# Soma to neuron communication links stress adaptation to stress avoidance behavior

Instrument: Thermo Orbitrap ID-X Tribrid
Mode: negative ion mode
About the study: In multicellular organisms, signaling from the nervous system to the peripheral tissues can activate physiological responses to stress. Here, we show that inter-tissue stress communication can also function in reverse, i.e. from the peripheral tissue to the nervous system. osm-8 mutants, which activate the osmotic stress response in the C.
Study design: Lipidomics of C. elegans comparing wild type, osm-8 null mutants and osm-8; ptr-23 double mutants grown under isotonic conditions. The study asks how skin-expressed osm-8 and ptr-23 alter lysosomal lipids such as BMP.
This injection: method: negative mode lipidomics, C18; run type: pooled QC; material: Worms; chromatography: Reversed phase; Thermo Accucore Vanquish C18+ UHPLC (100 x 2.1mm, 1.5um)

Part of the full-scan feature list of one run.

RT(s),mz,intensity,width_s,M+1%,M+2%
368,311.2589,6.8e4,18,-,-
370,856.5695,1.0e5,12,-,-
370,503.2133,8.7e4,11,-,-
370,485.2388,5.4e4,71,-,-
371,454.3535,1.6e5,8,-,-
371,746.4971,1.3e5,9,-,-
371,897.5680,5.5e4,8,-,-
371,818.5542,5.5e4,9,-,-
373,808.5121,2.7e5,12,45,-
373,427.3424,2.5e5,8,21,-
373,880.5698,1.3e5,12,-,-
373,281.1393,9.3e4,131,-,-
373,453.2337,6.2e4,15,-,-
373,547.2395,6.0e4,15,-,-
374,473.2833,1.9e5,11,31,-
374,283.2806,1.8e5,9,-,-
374,269.1030,1.8e5,41,-,-
374,533.2602,1.2e5,24,-,-
374,471.2231,1.0e5,14,-,-
374,505.2285,9.3e4,20,-,-
374,295.1185,9.3e4,27,-,-
374,381.2408,7.9e4,8,-,-
374,463.2545,7.4e4,17,-,-
374,473.2023,6.5e4,233,-,-
374,388.2051,6.4e4,32,-,-
374,507.2806,6.3e4,58,-,-
374,555.3899,5.6e4,21,-,-
374,452.1770,5.5e4,14,-,-
374,408.1505,5.2e4,17,-,-
374,481.2287,5.1e4,20,-,-
374,437.2023,4.8e4,44,-,-
374,326.3145,4.4e4,15,-,-
374,607.3332,4.4e4,26,-,-
376,580.3389,3.0e5,8,46,-
376,772.5121,2.6e5,9,60,-
376,379.2518,2.0e5,9,-,-
376,461.1435,2.0e5,6,-,-
376,463.3457,2.0e5,12,-,-
376,447.2231,2.0e5,309,-,-
376,401.1813,1.9e5,12,-,-
376,315.1810,1.8e5,32,-,-
376,259.0820,1.6e5,23,-,-
376,459.2230,1.4e5,134,-,-
376,359.1344,1.3e5,12,-,-
376,261.1341,1.2e5,15,-,-
376,377.2177,1.1e5,15,-,-
376,493.2650,1.1e5,73,-,-
376,387.2382,1.0e5,17,-,-
376,349.1500,1.0e5,47,-,-
376,346.1585,9.0e4,12,-,-
376,399.2748,9.0e4,70,-,-
376,395.1918,8.8e4,18,-,-
376,335.1710,8.7e4,18,-,-
376,443.1918,8.6e4,23,-,-
376,399.1655,8.4e4,46,-,-
376,383.1707,8.2e4,221,-,-
376,313.2018,8.2e4,52,-,-
376,437.2387,7.8e4,9,-,-
376,447.2598,7.4e4,20,-,-
376,866.5533,7.1e4,20,-,-
376,345.1185,6.8e4,6,-,-
376,360.1741,6.6e4,231,-,-
376,485.2751,6.5e4,36,-,-
376,302.1323,6.3e4,18,-,-
376,563.2706,6.0e4,132,-,-
376,371.1341,5.8e4,56,-,-
376,575.2704,5.5e4,38,-,-
376,420.1954,5.4e4,18,-,-
377,625.5770,3.9e5,8,-,-
377,313.1291,2.6e5,373,-,-
377,512.2442,1.8e5,9,-,-
377,321.1552,1.7e5,20,-,-
377,303.1811,1.7e5,238,-,-
377,315.1083,1.6e5,8,-,-
377,329.1241,1.6e5,32,-,-
377,460.2238,1.6e5,8,-,-
377,390.1846,1.3e5,12,-,-
377,441.2523,1.3e5,11,-,-
377,261.0978,1.1e5,15,-,-
377,876.5953,9.1e4,15,59,-
377,341.1235,9.0e4,20,-,-
377,368.2414,8.9e4,9,-,-
377,441.2126,8.5e4,11,-,-
377,383.2436,8.3e4,12,-,-
377,325.1291,8.2e4,43,-,-
377,415.2698,7.6e4,18,-,-
377,316.1480,7.6e4,15,-,-
377,389.1449,7.4e4,14,-,-
377,357.2642,7.4e4,178,-,-
377,455.2648,7.1e4,12,-,-
377,441.2854,6.6e4,20,-,-
377,429.3216,6.6e4,20,-,-
377,499.3636,6.3e4,12,-,-
377,274.1011,6.2e4,64,-,-
377,436.1819,6.0e4,15,-,-
377,485.3479,5.9e4,17,-,-
377,311.1132,5.7e4,15,-,-
377,513.2699,5.2e4,38,-,-
377,471.2959,5.2e4,64,-,-
377,479.2492,5.0e4,38,-,-
377,730.5021,4.7e4,9,-,-
379,910.5798,1.8e5,11,75,-
379,367.1758,5.0e4,18,-,-
379,733.4812,4.9e4,18,-,-
382,411.3475,4.1e5,8,23,-
382,729.4494,2.7e5,6,37,-
382,874.5801,1.4e5,8,53,-
382,862.5803,7.1e4,6,-,-
383,815.4859,1.3e5,6,-,-
383,762.5332,1.0e5,6,-,-
385,796.5124,2.5e5,11,49,14
385,369.3370,2.5e5,14,33,-
385,886.5798,5.4e4,9,-,-
385,758.4971,4.8e4,6,-,-
385,728.4860,4.4e4,8,-,-
386,799.4544,1.6e5,8,49,-
386,916.5302,7.6e4,8,86,-
386,900.5957,6.2e4,6,-,-
388,756.4598,3.3e5,6,43,-
388,491.3713,1.0e5,6,-,-
388,785.5156,4.8e4,17,-,-
389,536.3717,2.5e5,8,31,-
391,471.2594,9.3e4,23,-,-
391,555.4625,8.2e4,6,-,-
391,535.4727,5.8e4,17,-,-
391,399.3111,4.6e4,27,-,-
391,490.2734,4.3e4,9,-,-
393,966.5457,3.9e5,20,49,-
393,411.3838,3.1e5,8,29,-
393,359.2071,1.5e5,446,-,-
393,413.2904,7.7e4,20,-,-
393,467.3737,6.8e4,29,-,-
393,330.1637,6.5e4,375,-,-
393,445.2802,4.7e4,18,-,-
393,563.3069,4.4e4,145,-,-
394,872.5427,2.2e5,11,60,-
394,325.3109,1.9e5,26,21,-
394,429.2489,1.1e5,411,-,-
394,535.3123,6.7e4,12,-,-
394,358.1947,6.2e4,33,-,-
394,485.3114,5.6e4,21,-,-
394,479.4465,5.6e4,17,-,-
394,353.3056,5.3e4,224,-,-
394,888.5213,5.1e4,17,-,-
394,254.2204,4.7e4,49,-,-
394,439.3788,4.5e4,24,-,-
394,459.1866,4.5e4,30,-,-
396,587.4889,2.3e5,9,34,-
396,884.6003,1.6e5,12,51,-
396,884.5889,1.3e5,9,-,-
396,896.5643,1.2e5,12,66,-
396,425.3268,8.6e4,62,-,-
396,459.2957,7.3e4,21,-,-
396,483.3321,5.9e4,52,-,-
396,302.1688,5.4e4,11,-,-
396,420.2316,5.0e4,44,-,-
396,273.9784,4.9e4,35,-,-
396,339.2173,4.7e4,6,-,-
396,416.2366,4.5e4,21,-,-
397,309.2796,3.8e5,9,-,-
397,870.5275,2.9e5,11,54,-
397,311.2953,1.5e5,8,-,-
397,355.2849,1.3e5,108,-,-
397,487.2908,6.6e4,26,-,-
397,425.2904,6.0e4,126,-,-
397,545.3326,5.4e4,23,-,-
397,577.3226,5.0e4,44,-,-
397,525.3792,4.8e4,9,-,-
397,257.2394,4.7e4,53,-,-
399,515.2494,7.4e4,46,-,-
399,427.2696,6.0e4,88,-,-
399,577.2863,5.9e4,101,-,-
399,397.2954,5.3e4,35,-,-
399,462.2422,5.0e4,24,-,-
399,281.1756,4.6e4,27,-,-
400,791.4857,1.1e5,9,-,-
400,968.5527,7.6e4,17,-,-
400,409.2953,5.6e4,30,-,-
400,383.3162,5.6e4,24,-,-
400,474.2859,4.6e4,12,-,-
400,467.3373,4.4e4,24,-,-
402,620.4137,2.5e5,6,-,-
402,887.5184,1.1e5,18,-,-
402,774.5286,1.0e5,40,66,-
402,292.1916,4.7e4,32,-,-
402,603.3018,4.3e4,17,-,-
403,1048.5490,5.6e4,6,-,-
403,910.5804,5.0e4,8,-,-
405,441.3581,1.1e5,11,-,-
406,844.5695,1.2e5,9,56,-
406,880.5694,8.2e4,12,75,-
406,878.5538,5.8e4,8,-,-
406,646.3469,5.3e4,6,-,-
406,754.3395,4.5e4,8,-,-
408,845.5056,1.3e5,8,44,-
408,772.5123,1.3e5,23,-,-
409,784.5123,1.9e5,12,49,-
411,794.4966,7.4e4,9,-,-
411,593.2814,5.4e4,8,-,-
411,302.1689,4.8e4,30,-,-
